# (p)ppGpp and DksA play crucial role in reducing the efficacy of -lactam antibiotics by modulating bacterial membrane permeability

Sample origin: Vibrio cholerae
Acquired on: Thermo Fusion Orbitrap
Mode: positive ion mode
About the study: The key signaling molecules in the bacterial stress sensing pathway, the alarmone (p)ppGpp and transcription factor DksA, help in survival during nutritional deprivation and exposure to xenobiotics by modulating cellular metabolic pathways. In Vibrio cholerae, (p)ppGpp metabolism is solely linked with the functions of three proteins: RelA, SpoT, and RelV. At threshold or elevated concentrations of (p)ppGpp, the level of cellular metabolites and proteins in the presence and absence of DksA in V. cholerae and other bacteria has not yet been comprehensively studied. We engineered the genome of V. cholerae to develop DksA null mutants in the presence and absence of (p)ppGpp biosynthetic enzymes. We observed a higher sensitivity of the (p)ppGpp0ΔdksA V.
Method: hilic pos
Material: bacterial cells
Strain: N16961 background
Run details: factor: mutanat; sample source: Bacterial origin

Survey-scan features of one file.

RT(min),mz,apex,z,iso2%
2.25,473.5541,5.2e4,-,-
2.25,472.5555,5.1e4,-,-
2.25,608.0588,5.1e4,-,-
2.25,344.0414,4.8e4,-,-
2.25,870.0796,4.7e4,-,-
2.25,392.0520,4.5e4,-,-
2.25,420.5508,4.2e4,-,-
2.25,549.0647,4.2e4,-,-
2.25,417.5553,3.9e4,-,-
2.25,557.0529,3.5e4,-,-
2.25,722.5330,3.0e4,-,-
2.25,470.5586,3.0e4,-,-
2.25,337.0516,2.9e4,-,-
2.25,71.0372,2.9e4,-,-
2.25,474.5525,2.8e4,-,-
2.25,552.5588,2.7e4,-,-
2.25,341.0454,2.5e4,-,-
2.25,311.5487,2.4e4,-,-
2.25,712.5672,2.4e4,-,-
2.25,394.0489,2.3e4,-,-
2.25,874.5735,2.1e4,1,73
2.25,312.5472,2.1e4,-,-
2.25,421.5494,2.0e4,1,-
2.25,721.5342,2.0e4,-,-
2.25,525.5587,1.9e4,-,-
2.25,416.5567,1.8e4,-,-
2.25,526.5573,1.8e4,-,-
2.25,291.0382,1.7e4,-,-
2.25,390.0550,1.7e4,-,-
2.25,871.5764,1.7e4,-,-
2.25,368.5461,1.6e4,-,-
2.25,555.5545,1.5e4,-,-
2.25,469.5599,1.3e4,-,-
2.25,977.0857,1.2e4,-,-
2.25,396.0458,9.5e3,-,-
2.25,687.5640,9.2e3,-,-
2.25,880.5446,9.1e3,-,-
2.25,288.0411,8.8e3,-,-
2.25,614.5298,8.7e3,-,-
2.25,578.5618,8.7e3,-,-
2.25,183.0347,8.6e3,-,-
2.25,888.5321,8.5e3,-,-
2.25,686.5651,8.2e3,-,-
2.25,362.5550,7.8e3,-,-
2.25,485.0175,7.5e3,-,-
2.25,343.0419,7.5e3,-,-
2.25,685.5679,7.5e3,-,-
2.25,348.5151,7.5e3,-,-
2.25,605.5620,7.3e3,-,-
2.25,252.9732,6.5e3,-,-
2.25,979.5817,6.1e3,-,-
2.25,885.0379,4.8e3,-,-
2.25,291.9995,4.6e3,-,-
2.28,723.0522,6.3e4,-,-
2.28,230.0468,4.5e4,-,-
2.28,495.0629,4.5e4,-,-
2.28,604.0652,3.9e4,-,-
2.28,367.5476,3.0e4,-,-
2.28,981.0791,2.6e4,-,-
2.28,548.0661,2.4e4,-,-
2.28,558.0515,2.2e4,1,22
2.28,823.0677,2.2e4,-,-
2.28,551.5600,2.0e4,-,-
2.28,196.0671,1.9e4,-,-
2.28,879.0662,1.7e4,-,-
2.28,725.0497,1.3e4,-,-
2.28,825.0639,1.1e4,-,-
2.28,616.5275,1.0e4,-,-
2.28,284.0472,9.1e3,-,-
2.28,716.5621,9.1e3,-,-
2.28,484.0189,8.9e3,-,-
2.28,615.5285,7.3e3,-,-
2.28,792.5717,7.2e3,-,-
2.28,247.0736,6.8e3,-,-
2.28,236.0379,6.7e3,-,-
2.28,198.0642,6.5e3,-,-
2.28,523.5615,6.0e3,-,-
2.31,562.5251,4.6e4,-,-
2.31,234.0408,3.0e4,-,-
2.31,553.5574,2.6e4,-,-
2.31,307.9735,1.6e4,-,-
2.31,90.0608,1.5e4,-,-
2.31,73.0343,1.1e4,-,-
2.31,617.5255,1.0e4,-,-
2.31,249.0704,8.7e3,-,-
2.31,602.0676,8.5e3,-,-
2.31,431.0157,8.4e3,-,-
2.31,476.5496,7.4e3,-,-
2.31,581.5581,5.9e3,-,-
2.34,886.5359,1.7e4,-,-
2.34,881.5432,1.5e4,-,-
2.34,91.9665,1.1e4,-,-
2.34,743.9822,8.5e3,-,-
2.34,989.5468,5.5e3,-,-
2.34,138.0550,5.1e3,-,-
2.37,722.0162,1.4e4,-,-
2.37,738.9868,1.0e4,-,-
2.37,251.2047,7.6e3,-,-
2.40,231.1704,5.3e4,-,-
2.40,750.9315,4.5e4,-,-
2.40,738.9518,1.9e4,-,-
2.40,740.9487,1.9e4,-,-
2.40,173.0921,1.4e4,-,-
2.40,252.1091,1.2e4,-,-
2.40,216.1595,1.2e4,-,-
2.40,258.1813,7.6e3,-,-
2.40,235.1190,7.1e3,-,-
2.40,132.1020,6.7e3,-,-
2.40,309.2466,6.3e3,-,-
2.40,128.0707,5.3e3,-,-
2.43,773.8580,5.7e4,-,-
2.43,758.9198,5.5e4,-,-
2.43,796.7845,5.2e4,-,-
2.43,798.7816,4.5e4,-,-
2.43,794.7874,4.4e4,-,-
2.43,779.8494,4.1e4,-,-
2.43,771.8610,3.4e4,-,-
2.43,360.2017,3.2e4,-,-
2.43,800.7787,3.1e4,-,-
2.43,760.9170,2.8e4,-,-
2.43,819.7110,2.5e4,-,-
2.43,193.1084,2.3e4,-,-
2.43,780.8104,2.1e4,-,-
2.43,327.1068,2.0e4,-,-
2.43,801.7399,2.0e4,-,-
2.43,757.8842,2.0e4,-,-
2.43,679.5116,1.9e4,-,-
2.43,759.8815,1.8e4,-,-
2.43,781.8461,1.8e4,-,-
2.43,761.8782,1.7e4,-,-
2.43,778.8134,1.5e4,-,-
2.43,782.8075,1.4e4,-,-
2.43,763.8758,1.3e4,-,-
2.43,823.7054,1.2e4,-,-
2.43,805.7345,1.1e4,-,-
2.43,469.3386,1.1e4,-,-
2.43,748.9349,1.0e4,-,-
2.43,297.2174,8.6e3,-,-
2.43,526.3614,8.4e3,-,-
2.43,776.8166,7.5e3,-,-
2.43,150.0775,7.4e3,-,-
2.43,325.1018,6.6e3,-,-
2.43,116.0165,6.3e3,-,-
2.43,211.0826,6.1e3,-,-
2.43,238.0711,6.1e3,-,-
2.43,199.1693,5.7e3,-,-
2.43,218.1540,4.7e3,-,-
2.45,421.3173,6.4e4,-,-
2.45,449.3487,4.9e4,-,-
2.45,817.7140,3.7e4,-,-
2.45,815.7168,2.7e4,-,-
2.45,838.6434,2.5e4,-,-
2.45,366.0637,2.2e4,-,-
2.45,792.7901,1.8e4,-,-
2.45,821.7083,1.6e4,-,-
2.45,799.7430,1.4e4,-,-
2.45,802.7760,1.3e4,-,-
2.45,813.7196,1.2e4,-,-
2.45,384.1627,9.5e3,-,-
2.45,111.0554,8.4e3,-,-
2.45,248.2221,8.0e3,-,-
2.45,797.7456,6.5e3,-,-
2.45,582.4226,6.2e3,-,-
2.45,282.1198,5.1e3,-,-
2.48,218.1751,3.0e4,-,-
2.48,384.7722,1.5e4,2,-
2.48,302.2076,1.4e4,-,-
2.48,137.0588,1.3e4,-,-
2.48,371.2655,7.2e3,-,-
2.48,72.0809,4.5e3,-,-
2.48,302.2327,4.4e3,-,-
2.51,840.6405,1.8e4,-,-
2.51,836.6461,1.6e4,-,-
2.51,842.6375,1.3e4,-,-
2.51,137.0269,1.2e4,-,-
2.51,845.5958,1.1e4,-,-
2.51,119.0353,8.7e3,-,-
2.51,137.0286,6.3e3,-,-
2.51,876.5082,4.8e3,-,-
2.54,295.0663,2.8e4,-,-
2.54,165.0509,1.4e4,-,-
2.54,803.7371,1.2e4,-,-
2.54,587.8605,1.0e4,-,-
2.54,410.8997,9.2e3,-,-
2.54,380.8255,9.1e3,-,-
2.54,841.6018,9.1e3,-,-
2.54,884.4963,8.7e3,-,-
2.54,661.7930,6.1e3,-,-
2.54,236.9152,5.3e3,-,-
2.54,322.8668,4.9e3,-,-
2.57,195.0989,5.3e4,1,-
2.57,222.9770,3.7e4,-,-
2.57,242.2843,2.4e4,-,-
2.57,296.9095,2.2e4,-,-
2.57,261.0371,1.5e4,-,-
2.57,158.0125,1.4e4,-,-
2.57,408.9024,1.2e4,-,-
2.57,280.9356,1.0e4,-,-
2.57,290.2843,9.6e3,-,-
2.57,412.3211,8.3e3,-,-
